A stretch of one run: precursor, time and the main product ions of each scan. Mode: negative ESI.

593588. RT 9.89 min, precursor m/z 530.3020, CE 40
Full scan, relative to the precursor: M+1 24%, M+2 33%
tall [> 25 %]: 255.2326
medium [5–25 %]: 256.2363, 224.0680, 168.0419
short [≤ 5 %]: 242.0804

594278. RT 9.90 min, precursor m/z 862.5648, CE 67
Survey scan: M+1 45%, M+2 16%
tall [> 25 %]: 339.1992, 340.2023
medium [5–25 %]: 183.0115, 341.1959

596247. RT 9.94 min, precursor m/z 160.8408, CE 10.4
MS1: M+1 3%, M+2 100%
tall [> 25 %]: 160.8413, 118.0306
medium [5–25 %]: 115.0183, 142.9974, 119.0104, 122.9937, 121.0249

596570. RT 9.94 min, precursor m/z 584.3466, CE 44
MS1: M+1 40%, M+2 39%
tall [> 25 %]: 309.2788
medium [5–25 %]: 310.2810, 311.2941, 224.0696
short [≤ 5 %]: 312.2989

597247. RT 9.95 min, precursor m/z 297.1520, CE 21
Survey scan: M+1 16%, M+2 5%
tall [> 25 %]: 297.1524, 183.0120
medium [5–25 %]: 184.0157, 197.0248, 278.9826, 185.0111
short [≤ 5 %]: 239.2332, 279.2324, 249.9991, 154.9938, 251.0126, 112.9836, 233.0006, 228.9659

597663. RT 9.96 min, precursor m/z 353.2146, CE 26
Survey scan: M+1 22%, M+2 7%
tall [> 25 %]: 353.2149, 183.0099
medium [5–25 %]: 184.0135, 297.1536, 204.9893, 254.9901, 351.3115, 185.0159
short [≤ 5 %]: 225.0589, 314.9875, 266.9818, 146.9892, 206.9866, 246.9895

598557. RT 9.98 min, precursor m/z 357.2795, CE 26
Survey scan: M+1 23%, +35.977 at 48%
tall [> 25 %]: 290.9828, 254.9855, 296.9927, 270.9770, 204.9796, 357.2814, 272.9888, 318.9804, 171.9925, 339.9867, 297.0165, 266.9841, 188.9953, 185.0199

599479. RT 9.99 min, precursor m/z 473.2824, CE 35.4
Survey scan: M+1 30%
tall [> 25 %]: 473.2819
medium [5–25 %]: 205.1594, 457.2505
short [≤ 5 %]: 185.1186, 279.2307, 458.2543, 267.1141, 455.3568, 206.1615, 164.8322, 269.0066, 141.1294, 205.1225, 439.3795

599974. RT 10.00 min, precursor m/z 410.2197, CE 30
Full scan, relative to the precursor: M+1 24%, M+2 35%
tall [> 25 %]: 393.3364, 353.2113, 330.9763, 370.9941, 374.2060, 256.9840, 353.1775, 374.2455, 390.9794, 108.9866, 365.3801, 268.2353, 393.2775, 393.9965

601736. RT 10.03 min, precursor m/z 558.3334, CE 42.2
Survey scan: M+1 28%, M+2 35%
tall [> 25 %]: 283.2644
medium [5–25 %]: 284.2676, 224.0681

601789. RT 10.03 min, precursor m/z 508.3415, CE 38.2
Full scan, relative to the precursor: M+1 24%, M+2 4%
tall [> 25 %]: 283.2637
medium [5–25 %]: 284.2647, 224.0694, 168.0419

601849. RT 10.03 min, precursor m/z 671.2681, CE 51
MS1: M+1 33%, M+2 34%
tall [> 25 %]: 156.8942, 148.8653, 473.2868, 629.3899, 149.8948, 172.8798, 387.0028, 371.9923, 379.0027, 337.9281, 316.9801
medium [5–25 %]: 379.9863, 357.0123, 319.9828

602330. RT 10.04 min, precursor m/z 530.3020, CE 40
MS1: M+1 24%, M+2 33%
tall [> 25 %]: 255.2322
medium [5–25 %]: 256.2352, 224.0681

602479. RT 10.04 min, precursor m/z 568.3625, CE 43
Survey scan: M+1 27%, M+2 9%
tall [> 25 %]: 283.2633
medium [5–25 %]: 284.2661, 297.2793, 224.0681, 168.0413

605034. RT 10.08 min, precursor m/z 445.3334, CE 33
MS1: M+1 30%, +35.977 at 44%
tall [> 25 %]: 162.8387, 164.8355, 429.3329, 403.3564
medium [5–25 %]: 244.9871, 276.9906, 205.1591, 430.3425, 339.1903, 129.0938, 266.9866, 186.9999, 318.9228, 431.3455

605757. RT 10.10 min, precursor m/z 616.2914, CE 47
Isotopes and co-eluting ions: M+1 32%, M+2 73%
tall [> 25 %]: 283.2673, 136.9837, 414.9789, 314.9231, 254.9853, 171.1002, 255.2337, 334.9935, 308.9906, 415.9817, 224.0623, 452.9694, 293.2877, 260.9803

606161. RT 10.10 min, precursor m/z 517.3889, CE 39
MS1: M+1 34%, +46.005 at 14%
tall [> 25 %]: 160.8409, 501.3930, 140.0117, 517.3918, 295.2292, 101.0238, 457.4019, 475.4132, 502.3966, 168.0415, 266.9776, 162.8396, 223.1289, 297.2379

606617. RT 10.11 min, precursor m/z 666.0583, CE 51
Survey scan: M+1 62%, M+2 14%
tall [> 25 %]: 666.0592, 620.0660, 184.0387, 621.0667
medium [5–25 %]: 249.0542, 358.9999, 221.0596, 179.0080, 636.0583, 360.0036, 515.0436, 144.8692, 622.0584, 516.0494

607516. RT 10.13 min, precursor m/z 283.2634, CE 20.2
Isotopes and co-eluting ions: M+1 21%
tall [> 25 %]: 283.2627, 264.9888, 266.9810, 216.9922, 263.0141, 194.9873
medium [5–25 %]: 244.9986, 244.9846, 162.9792, 239.0249, 222.9997, 197.0467, 166.9940, 242.0201

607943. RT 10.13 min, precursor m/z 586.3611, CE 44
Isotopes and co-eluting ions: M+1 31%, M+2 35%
tall [> 25 %]: 311.2944, 312.2969
medium [5–25 %]: 224.0686, 152.9948, 309.2790, 168.0425
short [≤ 5 %]: 295.2235

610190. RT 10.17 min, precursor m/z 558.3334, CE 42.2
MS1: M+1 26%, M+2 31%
tall [> 25 %]: 283.2635
medium [5–25 %]: 284.2661, 168.0414, 224.0666

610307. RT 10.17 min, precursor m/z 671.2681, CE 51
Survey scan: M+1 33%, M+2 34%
tall [> 25 %]: 635.2820, 229.1042, 110.0583, 452.9596, 370.9946, 281.9912, 264.7746, 311.0326, 283.2552, 125.0100, 389.9707, 326.9832, 193.0737, 376.9786

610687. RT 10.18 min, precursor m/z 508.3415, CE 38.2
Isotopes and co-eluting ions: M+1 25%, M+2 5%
tall [> 25 %]: 283.2627
medium [5–25 %]: 284.2645, 224.0679, 265.2496

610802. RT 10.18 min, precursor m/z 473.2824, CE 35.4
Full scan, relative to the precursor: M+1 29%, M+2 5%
tall [> 25 %]: 473.2823
medium [5–25 %]: 205.1576
short [≤ 5 %]: 457.2499, 458.2551, 206.1615, 292.9899, 224.1635, 111.0829, 229.0464, 429.3773, 387.1544, 456.3075, 290.9902, 369.2698

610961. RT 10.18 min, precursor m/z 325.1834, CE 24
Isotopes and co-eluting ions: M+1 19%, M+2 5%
tall [> 25 %]: 325.1837, 183.0112
medium [5–25 %]: 184.0159
short [≤ 5 %]: 253.0118, 183.9808, 306.9791, 197.0213, 170.0038, 119.0495, 213.0156, 266.1354, 239.0559

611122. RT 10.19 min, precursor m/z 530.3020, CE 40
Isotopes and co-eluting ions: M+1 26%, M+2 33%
tall [> 25 %]: 255.2316
medium [5–25 %]: 256.2361, 224.0683
short [≤ 5 %]: 152.9969

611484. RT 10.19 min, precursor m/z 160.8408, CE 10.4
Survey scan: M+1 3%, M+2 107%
tall [> 25 %]: 160.8400
medium [5–25 %]: 113.0177

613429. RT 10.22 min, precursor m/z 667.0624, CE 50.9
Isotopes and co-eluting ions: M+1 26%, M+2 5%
tall [> 25 %]: 667.0621, 184.0384, 621.0664
medium [5–25 %]: 360.0035, 185.0424, 249.0547, 358.9980, 516.0425, 193.0669, 544.0387, 250.0598, 149.0112, 622.0619, 221.0571

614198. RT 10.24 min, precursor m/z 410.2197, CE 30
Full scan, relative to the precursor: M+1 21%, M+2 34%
tall [> 25 %]: 330.9806, 321.9848, 278.9856, 128.9968, 262.9842, 312.9737, 283.9998, 292.9835, 390.9637, 125.0973, 264.9945, 268.1093, 348.9502, 192.9860

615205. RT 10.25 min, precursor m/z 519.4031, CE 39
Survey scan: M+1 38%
tall [> 25 %]: 297.2440, 271.2246, 503.4088, 501.3952, 391.3176, 106.0410, 267.1893, 162.8262, 502.4003, 457.3984, 231.0674, 251.2014, 403.3188, 197.1918

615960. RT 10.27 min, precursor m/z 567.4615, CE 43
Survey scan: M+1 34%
tall [> 25 %]: 271.2267, 225.2213, 315.2519, 283.2619, 201.1142, 251.2014, 297.2439, 253.2150, 551.4706
medium [5–25 %]: 313.2392, 567.4622, 284.2601, 316.2564, 160.8415

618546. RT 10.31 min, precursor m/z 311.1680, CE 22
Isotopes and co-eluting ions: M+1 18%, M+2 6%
tall [> 25 %]: 311.1688, 183.0122
medium [5–25 %]: 184.0163
short [≤ 5 %]: 185.0030, 247.2036, 170.9860, 119.0232, 197.0252, 272.9966, 169.1576, 194.9878, 149.0948

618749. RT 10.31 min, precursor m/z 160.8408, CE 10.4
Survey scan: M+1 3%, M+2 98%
tall [> 25 %]: 160.8434
medium [5–25 %]: 119.0334, 118.0211, 119.0446

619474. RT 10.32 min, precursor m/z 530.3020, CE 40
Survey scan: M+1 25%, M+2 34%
tall [> 25 %]: 255.2315
medium [5–25 %]: 256.2359, 473.2805, 224.0671
short [≤ 5 %]: 168.0424

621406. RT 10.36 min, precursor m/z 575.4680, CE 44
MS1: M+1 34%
tall [> 25 %]: 575.4688, 557.4538, 181.1212, 279.2307, 297.2381, 559.4662, 495.4567, 171.0986, 539.4499, 417.3368, 303.2310, 558.4647, 417.3711, 157.0771

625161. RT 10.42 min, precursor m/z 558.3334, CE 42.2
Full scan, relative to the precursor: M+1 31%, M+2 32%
tall [> 25 %]: 283.2632, 284.2672
medium [5–25 %]: 251.1918, 281.2281, 249.1856, 168.0401, 224.0702, 253.2177, 271.2223, 284.2449, 330.9773, 352.9753, 269.2090, 279.2352

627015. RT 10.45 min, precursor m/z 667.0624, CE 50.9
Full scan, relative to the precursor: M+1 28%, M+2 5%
tall [> 25 %]: 667.0583, 184.0398, 621.0692
medium [5–25 %]: 185.0429, 179.0083, 358.9985, 622.0659, 360.0025, 193.0639, 637.0607, 222.0620, 278.0474, 249.0522, 361.0029

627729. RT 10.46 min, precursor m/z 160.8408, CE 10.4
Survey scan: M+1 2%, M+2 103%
tall [> 25 %]: 160.8407
medium [5–25 %]: 118.0248, 127.8642

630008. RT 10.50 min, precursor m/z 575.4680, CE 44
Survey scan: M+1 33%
tall [> 25 %]: 297.2421, 279.2298, 277.2165, 575.4673, 559.4684, 557.4560, 295.2258, 515.4843, 181.1231, 280.2327, 532.4869, 111.0789
medium [5–25 %]: 531.4811, 539.4441

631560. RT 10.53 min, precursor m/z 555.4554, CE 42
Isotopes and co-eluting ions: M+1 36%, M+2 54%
tall [> 25 %]: 463.4131, 481.4270, 281.2467, 464.4193, 539.4456, 283.2611
medium [5–25 %]: 279.2323, 495.4561, 482.4232, 540.4456, 537.4276, 538.4297, 493.4356, 168.0389

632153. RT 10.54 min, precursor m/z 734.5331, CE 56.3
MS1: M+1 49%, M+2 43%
tall [> 25 %]: 168.0427
medium [5–25 %]: 101.0230, 685.5262, 187.0959
short [≤ 5 %]: 458.1758, 393.9801

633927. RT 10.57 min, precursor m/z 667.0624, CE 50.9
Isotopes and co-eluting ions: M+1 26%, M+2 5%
tall [> 25 %]: 667.0600, 184.0389, 621.0694
medium [5–25 %]: 360.0013, 185.0421, 221.0579, 358.9952, 622.0627, 249.0524, 248.0456, 516.0441, 637.0654, 179.0098, 487.0366

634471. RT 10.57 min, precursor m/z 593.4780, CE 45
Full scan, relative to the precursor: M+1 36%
tall [> 25 %]: 297.2419, 315.2514, 279.2313
medium [5–25 %]: 251.2367, 171.1001, 313.2368, 295.2248, 281.2441, 316.2561, 141.1286, 201.1130, 298.2431, 575.4650, 593.4761

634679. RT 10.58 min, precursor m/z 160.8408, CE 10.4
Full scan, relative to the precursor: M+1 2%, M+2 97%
tall [> 25 %]: 160.8385
medium [5–25 %]: 116.9228

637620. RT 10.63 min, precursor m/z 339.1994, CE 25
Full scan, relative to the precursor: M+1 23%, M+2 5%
tall [> 25 %]: 339.1983, 183.0104
medium [5–25 %]: 184.0161
short [≤ 5 %]: 256.9873, 122.9945, 216.9854, 146.9865, 280.9482, 204.9884, 254.9844, 267.1069, 166.9901, 318.9844, 188.8288

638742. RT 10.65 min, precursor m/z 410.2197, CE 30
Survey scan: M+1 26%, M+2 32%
tall [> 25 %]: 306.9810, 233.9797, 365.3387, 390.9721, 365.3740, 216.9886, 352.9811, 268.9864, 302.9850, 200.0179, 110.9843, 152.9973, 342.9739, 164.9983

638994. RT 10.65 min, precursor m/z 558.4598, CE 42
tall [> 25 %]: 283.2628, 541.4601, 497.4673, 540.4470, 224.0662
medium [5–25 %]: 496.4597, 284.2629, 168.0422, 542.4654, 498.4804, 281.2412, 558.4594, 221.1511, 181.1239

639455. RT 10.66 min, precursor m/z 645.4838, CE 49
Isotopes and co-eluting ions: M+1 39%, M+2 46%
tall [> 25 %]: 517.4602, 535.4714, 519.4745, 518.4649, 537.4825, 536.4768
medium [5–25 %]: 520.4777, 538.4868, 491.4805, 473.4719, 516.4460, 515.4471, 492.4819, 272.9948

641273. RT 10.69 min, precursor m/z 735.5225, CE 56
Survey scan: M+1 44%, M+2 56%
tall [> 25 %]: 168.0422

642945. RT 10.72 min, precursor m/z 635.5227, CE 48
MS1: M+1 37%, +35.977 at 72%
tall [> 25 %]: 543.4730, 545.4919, 561.4880, 544.4803, 563.5034, 562.4859
medium [5–25 %]: 546.4938, 517.5005, 561.4337, 564.4976, 162.9798, 563.4377, 499.4859, 526.4715

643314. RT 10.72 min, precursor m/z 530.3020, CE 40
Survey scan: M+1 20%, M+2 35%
tall [> 25 %]: 255.2310
medium [5–25 %]: 256.2351, 224.0683
short [≤ 5 %]: 168.0424

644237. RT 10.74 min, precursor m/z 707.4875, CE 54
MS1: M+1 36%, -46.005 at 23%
tall [> 25 %]: 168.0420

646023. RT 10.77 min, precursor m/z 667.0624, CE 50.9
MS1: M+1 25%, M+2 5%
tall [> 25 %]: 667.0586, 621.0710, 184.0382, 185.0440
medium [5–25 %]: 360.0013, 622.0687, 516.0471, 361.0018, 222.0651, 250.0578, 358.9970, 637.0646, 179.0097, 221.0529

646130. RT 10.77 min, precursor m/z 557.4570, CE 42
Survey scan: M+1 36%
tall [> 25 %]: 283.2618, 495.4461, 539.4472, 541.4599, 497.4651, 540.4470
medium [5–25 %]: 496.4614, 557.4529, 221.1535, 542.4558, 224.0682, 498.4816, 284.2665, 285.2513

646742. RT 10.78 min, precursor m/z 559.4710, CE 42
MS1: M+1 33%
tall [> 25 %]: 497.4729, 541.4586, 559.4706, 498.4684, 542.4622, 283.2607
medium [5–25 %]: 543.4813, 195.1358, 281.2475, 128.0763, 284.2562, 517.4982, 499.4702, 231.0549

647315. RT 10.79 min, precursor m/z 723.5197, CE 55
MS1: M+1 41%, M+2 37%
tall [> 25 %]: 168.0418
medium [5–25 %]: 169.0451
short [≤ 5 %]: 673.5269

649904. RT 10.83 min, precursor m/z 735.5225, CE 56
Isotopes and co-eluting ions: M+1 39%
tall [> 25 %]: 168.0428

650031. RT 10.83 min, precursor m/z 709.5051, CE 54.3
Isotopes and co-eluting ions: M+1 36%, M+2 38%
tall [> 25 %]: 168.0421

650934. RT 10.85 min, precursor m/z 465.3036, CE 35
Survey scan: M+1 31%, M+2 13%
tall [> 25 %]: 465.3034
medium [5–25 %]: 266.9871, 355.9482, 337.1798, 146.9885, 249.0017, 182.9742, 168.0414, 111.0679, 339.1582, 242.2258, 171.9816, 318.9860, 228.9882

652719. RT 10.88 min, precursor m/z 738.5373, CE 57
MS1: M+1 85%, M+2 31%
tall [> 25 %]: 168.0423
medium [5–25 %]: 169.0454

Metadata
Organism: Homo sapiens
MS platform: Agilent 6550 QTOF
Study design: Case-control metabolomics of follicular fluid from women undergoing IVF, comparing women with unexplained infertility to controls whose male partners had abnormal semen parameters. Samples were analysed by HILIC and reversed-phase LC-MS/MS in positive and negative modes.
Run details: method: RPLC negative mode; clinical group: unexplained infertility; material: follicular fluid; sample source: Follicular fluid; fertility status: UI
Study: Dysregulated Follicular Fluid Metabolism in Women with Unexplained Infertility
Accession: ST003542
